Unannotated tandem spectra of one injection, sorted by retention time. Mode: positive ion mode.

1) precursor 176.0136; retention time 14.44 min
TOP, >50%:
125.0027
HIGH, 20-50%:
97.0078,106.9921,158.0032
MID, 5-20%:
176.0136
LOW, <5%:
78.9973,148.0187

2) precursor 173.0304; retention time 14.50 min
TOP, >50%:
122.0194,150.0144
MID, 5-20%:
99.0034,132.0038,149.9407
LOW, <5%:
90.9034

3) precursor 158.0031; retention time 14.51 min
TOP, >50%:
125.0026
HIGH, 20-50%:
97.0077,106.9920
MID, 5-20%:
78.9973

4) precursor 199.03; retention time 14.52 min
TOP, >50%:
125.0027
HIGH, 20-50%:
106.9921,158.0032,176.0137
MID, 5-20%:
97.0078,175.9851,188.9732

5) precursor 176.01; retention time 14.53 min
TOP, >50%:
125.0027
HIGH, 20-50%:
97.0078,106.9921,158.0032
MID, 5-20%:
176.0137
LOW, <5%:
78.9973,148.0187

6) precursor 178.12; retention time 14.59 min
TOP, >50%:
178.1229
HIGH, 20-50%:
119.0494
MID, 5-20%:
91.0544,150.0146
LOW, <5%:
88.0217,97.0079,99.0033,122.0193,125.0026,127.0069,129.9533,131.9743,132.0038,147.9630

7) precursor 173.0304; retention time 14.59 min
TOP, >50%:
122.0194,150.0144
MID, 5-20%:
99.0034,132.0037,149.9407
LOW, <5%:
90.9034,131.9299

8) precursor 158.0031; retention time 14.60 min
TOP, >50%:
125.0026
HIGH, 20-50%:
97.0077,106.9920
MID, 5-20%:
78.9972

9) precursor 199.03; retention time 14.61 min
TOP, >50%:
125.0027
HIGH, 20-50%:
106.9921,158.0032,176.0137
MID, 5-20%:
97.0078
LOW, <5%:
175.9852,188.9733

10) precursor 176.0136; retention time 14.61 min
TOP, >50%:
125.0027
HIGH, 20-50%:
97.0078,106.9921,158.0032
MID, 5-20%:
176.0137
LOW, <5%:
78.9973,148.0187

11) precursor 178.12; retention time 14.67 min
TOP, >50%:
178.1229
HIGH, 20-50%:
119.0493
MID, 5-20%:
91.0544,150.0145
LOW, <5%:
88.0217,97.0077,106.9921,122.0195,125.0027,127.0070,129.9529,131.9744,147.9632

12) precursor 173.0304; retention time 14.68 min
TOP, >50%:
122.0194,150.0145
MID, 5-20%:
99.0034,132.0038,149.9407
LOW, <5%:
90.9034

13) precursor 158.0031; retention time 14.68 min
TOP, >50%:
125.0026
HIGH, 20-50%:
97.0077,106.9920
MID, 5-20%:
78.9973

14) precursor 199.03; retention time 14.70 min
TOP, >50%:
125.0028
HIGH, 20-50%:
106.9921,158.0033,176.0137
MID, 5-20%:
97.0078,175.9853
LOW, <5%:
78.9973,188.9732

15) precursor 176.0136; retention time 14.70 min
TOP, >50%:
125.0027
HIGH, 20-50%:
97.0078,106.9921,158.0032
MID, 5-20%:
176.0137
LOW, <5%:
78.9973,148.0187

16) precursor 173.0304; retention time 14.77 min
TOP, >50%:
122.0195,150.0145
MID, 5-20%:
99.0034,132.0038,149.9408
LOW, <5%:
90.9034

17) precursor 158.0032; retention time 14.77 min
TOP, >50%:
125.0026
HIGH, 20-50%:
97.0077,106.9921
MID, 5-20%:
78.9973

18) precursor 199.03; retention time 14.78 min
TOP, >50%:
125.0027
HIGH, 20-50%:
106.9921,158.0032,176.0137
MID, 5-20%:
97.0078
LOW, <5%:
78.9973,175.9852,188.9734

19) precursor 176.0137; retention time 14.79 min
TOP, >50%:
125.0027
HIGH, 20-50%:
97.0078,106.9921,158.0032
MID, 5-20%:
176.0137
LOW, <5%:
78.9973,148.0187

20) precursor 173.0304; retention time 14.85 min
TOP, >50%:
122.0194,150.0145
MID, 5-20%:
99.0034,132.0038,149.9407
LOW, <5%:
90.9034

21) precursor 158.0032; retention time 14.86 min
TOP, >50%:
125.0026
HIGH, 20-50%:
97.0077,106.9921
MID, 5-20%:
78.9973

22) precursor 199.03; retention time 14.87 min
TOP, >50%:
125.0027
HIGH, 20-50%:
106.9921,158.0032,176.0137
MID, 5-20%:
97.0078
LOW, <5%:
175.9856,188.9733

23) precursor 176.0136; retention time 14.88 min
TOP, >50%:
125.0027
HIGH, 20-50%:
97.0078,106.9921,158.0032
MID, 5-20%:
176.0137
LOW, <5%:
78.9973,148.0187

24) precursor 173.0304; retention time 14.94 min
TOP, >50%:
122.0194,150.0145
MID, 5-20%:
99.0034,132.0038,149.9407
LOW, <5%:
90.9034

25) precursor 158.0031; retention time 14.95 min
TOP, >50%:
125.0026
HIGH, 20-50%:
97.0077,106.9920
MID, 5-20%:
78.9973

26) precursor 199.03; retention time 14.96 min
TOP, >50%:
125.0027
HIGH, 20-50%:
106.9921,158.0032,176.0137
MID, 5-20%:
97.0078
LOW, <5%:
78.9973,174.9852,175.9853,188.9734

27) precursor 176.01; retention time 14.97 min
TOP, >50%:
125.0027
HIGH, 20-50%:
97.0078,106.9921,158.0032
MID, 5-20%:
176.0137
LOW, <5%:
78.9973,148.0187

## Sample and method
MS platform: Q-Exactive
Run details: extract: unfiltered; run type: medium control; material: culture dissolved organic matter
Title: Pseudonitzschia Metabolomes
Tags: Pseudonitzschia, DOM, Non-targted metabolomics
